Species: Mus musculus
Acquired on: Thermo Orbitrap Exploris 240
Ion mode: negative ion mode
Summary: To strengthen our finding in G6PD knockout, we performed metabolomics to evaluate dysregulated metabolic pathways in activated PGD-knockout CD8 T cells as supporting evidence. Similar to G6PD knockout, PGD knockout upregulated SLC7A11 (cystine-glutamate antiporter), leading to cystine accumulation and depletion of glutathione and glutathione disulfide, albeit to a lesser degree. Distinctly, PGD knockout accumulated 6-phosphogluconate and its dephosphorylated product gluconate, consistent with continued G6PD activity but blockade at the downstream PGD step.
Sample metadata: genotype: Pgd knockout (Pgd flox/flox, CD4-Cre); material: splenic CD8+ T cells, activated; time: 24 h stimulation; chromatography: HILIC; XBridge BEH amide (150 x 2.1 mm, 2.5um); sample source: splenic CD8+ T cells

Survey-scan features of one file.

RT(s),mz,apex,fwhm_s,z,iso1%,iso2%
421,461.990,1.8e5,28,-,-,-
421,499.656,1.7e5,15,1,9,-
421,497.659,1.6e5,12,-,-,-
421,275.481,1.5e5,25,-,-,-
421,500.987,1.0e5,14,-,-,-
421,694.002,9.1e4,15,-,-,-
421,405.991,8.2e4,26,-,-,-
421,380.487,8.0e4,17,-,-,-
421,465.984,7.9e4,30,-,-,-
421,693.336,7.4e4,24,-,-,-
421,840.004,7.4e4,25,-,-,-
421,839.005,6.6e4,16,-,-,-
421,72.945,5.8e4,10,-,-,-
421,427.653,5.5e4,27,-,-,-
421,426.987,5.4e4,15,-,-,-
421,143.970,4.9e4,25,-,-,-
421,409.319,4.9e4,15,-,-,-
421,480.656,4.2e4,15,-,-,-
421,840.669,3.9e4,18,-,-,-
421,330.980,3.9e4,15,-,-,-
421,785.004,3.8e4,13,-,-,-
421,194.976,3.8e4,28,-,-,-
422,526.166,7.3e5,20,1,24,4
422,437.485,1.5e5,23,-,-,-
422,491.488,9.4e4,32,-,-,-
422,434.490,9.4e4,18,-,-,-
422,70.947,9.2e4,12,-,-,-
422,166.018,7.9e4,13,-,-,-
422,696.664,7.8e4,14,-,-,-
422,543.492,5.1e4,20,-,-,-
422,249.978,4.6e4,20,-,-,-
422,182.944,4.6e4,25,-,-,-
422,87.971,4.3e4,23,-,-,-
422,572.990,4.0e4,6,-,-,-
422,426.321,3.9e4,13,-,-,-
423,117.019,2.4e5,20,-,-,-
423,140.980,5.9e4,8,-,-,-
424,128.035,8.1e5,22,1,4,-
424,252.037,5.5e4,16,-,-,-
425,562.143,1.3e5,16,-,-,-
